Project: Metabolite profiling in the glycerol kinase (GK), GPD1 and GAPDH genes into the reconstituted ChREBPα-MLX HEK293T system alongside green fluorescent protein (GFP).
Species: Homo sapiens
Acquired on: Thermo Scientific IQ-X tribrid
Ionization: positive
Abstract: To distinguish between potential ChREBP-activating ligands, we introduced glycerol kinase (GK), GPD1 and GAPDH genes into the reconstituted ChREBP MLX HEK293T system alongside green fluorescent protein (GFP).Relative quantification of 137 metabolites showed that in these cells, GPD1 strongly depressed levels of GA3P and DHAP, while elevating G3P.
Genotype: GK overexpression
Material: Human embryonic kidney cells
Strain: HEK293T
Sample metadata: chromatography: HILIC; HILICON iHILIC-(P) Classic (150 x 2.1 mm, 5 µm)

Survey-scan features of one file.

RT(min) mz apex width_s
1.59 217.107 3.4e5 6
1.59 149.023 2.9e5 9
1.59 288.144 1.9e5 28
1.59 257.102 1.4e5 7
1.59 231.087 1.4e5 9
1.59 346.169 1.3e5 10
1.59 348.148 9.1e4 6
1.59 239.091 8.7e4 9
1.59 115.070 8.6e4 12
1.59 313.128 7.9e4 9
1.59 244.126 7.9e4 6
1.59 390.195 7.8e4 9
1.59 295.095 7.4e4 9
1.59 327.144 7.2e4 10
1.59 313.105 6.9e4 9
1.59 258.142 6.0e4 6
1.59 182.190 5.4e4 9
1.59 304.139 5.2e4 7
1.62 526.315 6.2e5 7
1.62 524.299 5.6e5 7
1.62 339.290 4.6e5 7
1.62 601.335 4.5e5 6
1.62 341.306 3.4e5 7
1.62 348.185 2.1e5 9
1.62 299.139 1.7e5 10
1.62 208.170 1.4e5 12
1.62 215.092 1.0e5 6
1.62 190.108 9.4e4 10
1.62 292.176 8.4e4 10
1.62 236.128 7.6e4 7
1.62 194.154 7.2e4 10
1.62 86.060 6.9e4 10
1.62 168.066 6.4e4 7
1.62 325.127 6.1e4 10
1.64 342.239 6.2e5 7
1.64 258.134 5.7e5 9
1.64 599.320 5.4e5 6
1.64 229.107 4.9e5 9
1.64 315.134 4.6e5 6
1.64 241.107 4.4e5 18
1.64 313.238 2.7e5 9
1.64 332.153 2.6e5 7
1.64 204.123 2.0e5 13
1.64 223.097 2.0e5 13
1.64 313.274 2.0e5 6
1.64 207.102 1.7e5 22
1.64 120.066 1.2e5 12
1.64 344.171 1.1e5 19
1.64 300.144 1.1e5 22
1.64 330.155 9.2e4 21
1.66 555.294 4.7e5 6
1.66 218.139 4.6e5 7
1.66 304.122 4.5e5 7
1.66 298.165 2.4e5 6
1.66 573.304 2.3e5 6
1.66 255.196 1.7e5 13
1.66 335.222 1.3e5 7
1.66 193.086 1.2e5 21
1.66 362.181 8.6e4 27
1.66 216.123 8.1e4 9
1.69 256.155 6.1e5 6
1.69 271.191 5.7e5 9
1.69 244.154 5.6e5 9
1.69 332.171 5.4e5 9
1.69 836.615 5.4e5 7
1.69 253.180 5.3e5 12
1.69 665.307 5.2e5 9
1.69 300.181 5.0e5 12
1.69 309.170 4.9e5 12
1.69 295.191 4.9e5 10
1.69 258.170 4.7e5 10
1.69 281.138 4.4e5 16
1.69 295.154 4.3e5 13
1.69 818.606 4.3e5 6
1.69 796.620 4.1e5 7
1.69 299.186 3.7e5 15
1.69 820.621 3.7e5 6
1.69 358.223 3.5e5 7
1.69 344.207 3.2e5 9
1.69 790.575 3.2e5 6
1.69 309.206 3.0e5 13
1.69 302.160 2.9e5 24
1.69 277.180 2.7e5 7
1.69 314.196 2.5e5 7
1.69 270.170 2.5e5 9
1.69 313.201 2.3e5 12
1.69 351.217 2.3e5 7
1.69 367.212 2.2e5 12
1.69 307.154 2.1e5 9
1.69 235.169 2.1e5 13
1.69 822.637 2.1e5 6
1.69 372.202 1.9e5 9
1.69 349.203 1.9e5 13
1.69 824.556 1.9e5 6
1.69 339.217 1.8e5 12
1.69 369.228 1.8e5 9
1.69 263.164 1.8e5 13
1.69 277.144 1.7e5 10
1.69 342.192 1.7e5 9
1.69 383.243 1.7e5 9
1.69 279.196 1.7e5 9
1.69 223.169 1.7e5 12
1.69 328.212 1.7e5 7
1.69 356.207 1.6e5 7
1.69 297.206 1.6e5 9
1.69 267.196 1.6e5 10
1.69 353.233 1.5e5 9
1.69 337.164 1.5e5 24
1.69 351.180 1.4e5 12
1.69 293.212 1.4e5 6
1.69 330.228 1.4e5 6
1.69 321.207 1.4e5 6
1.69 149.133 1.3e5 9
1.69 358.187 1.3e5 16
1.69 365.233 1.1e5 6
1.69 291.196 1.1e5 9
1.69 381.191 1.1e5 19
1.69 367.248 1.0e5 6
1.72 285.170 6.5e5 13
1.72 141.091 6.4e5 15
1.72 774.599 5.7e5 7
1.72 84.509 5.6e5 7
1.72 281.175 5.5e5 13
1.72 195.102 5.5e5 15
1.72 265.144 5.2e5 12
1.72 211.097 4.9e5 15
1.72 293.175 4.9e5 10
1.72 181.086 4.6e5 18
1.72 163.133 4.5e5 9
1.72 314.160 4.5e5 6
1.72 330.191 4.4e5 9
1.72 181.122 4.3e5 18
1.72 814.631 4.2e5 6
1.72 323.186 3.6e5 12
1.72 239.164 3.6e5 9
1.72 84.285 3.5e5 6
1.72 325.165 3.4e5 10
1.72 339.180 3.4e5 12
1.72 316.212 3.2e5 9
1.72 87.399 3.1e5 6
1.72 307.191 3.1e5 13
1.72 346.223 2.8e5 12
1.72 311.222 2.8e5 9
1.72 360.239 2.7e5 9
1.72 84.620 2.6e5 6
1.72 184.073 2.2e5 9
1.72 212.165 2.2e5 7
1.72 321.170 2.1e5 9
1.72 355.212 2.1e5 12
1.72 320.207 2.1e5 10
1.72 230.139 2.0e5 12
1.72 388.233 2.0e5 7
1.72 337.202 1.9e5 13
1.72 353.196 1.9e5 13
1.72 221.154 1.9e5 10
1.72 199.133 1.8e5 18
1.72 290.196 1.7e5 19
1.72 288.191 1.7e5 7
1.72 293.138 1.7e5 9
1.72 365.196 1.6e5 15
1.72 383.207 1.6e5 12
1.72 335.186 1.5e5 15
1.72 402.249 1.5e5 6
1.72 257.175 1.5e5 10
1.72 217.122 1.4e5 13
1.72 381.228 1.4e5 10
1.72 379.212 1.4e5 9
1.72 161.096 1.3e5 16
1.72 279.122 1.3e5 16
1.72 284.186 1.3e5 6
1.72 399.238 1.2e5 7
1.72 369.191 1.2e5 13
1.72 397.222 1.1e5 12
1.72 197.154 1.1e5 16
1.72 226.116 9.3e4 18
1.72 137.060 8.5e4 22
1.72 163.075 8.4e4 12
1.74 754.537 6.3e5 7
1.74 744.554 6.3e5 7
1.74 315.180 6.3e5 7
1.74 311.186 6.0e5 10
1.74 720.552 5.9e5 6
1.74 328.223 5.9e5 7
1.74 225.149 5.7e5 18
1.74 81.396 5.5e5 6
1.74 251.164 5.2e5 15
1.74 374.218 4.1e5 10
1.74 279.159 3.9e5 12
1.74 235.133 3.9e5 16
1.74 299.149 3.9e5 15
1.74 125.096 3.6e5 16
1.74 249.149 3.6e5 12
1.74 798.541 3.2e5 7
1.74 123.117 3.1e5 16
1.74 329.196 3.1e5 10
1.74 183.137 3.0e5 7
1.74 81.506 3.0e5 6
1.74 346.186 2.9e5 13
1.74 221.117 2.6e5 21
1.74 297.133 2.4e5 21
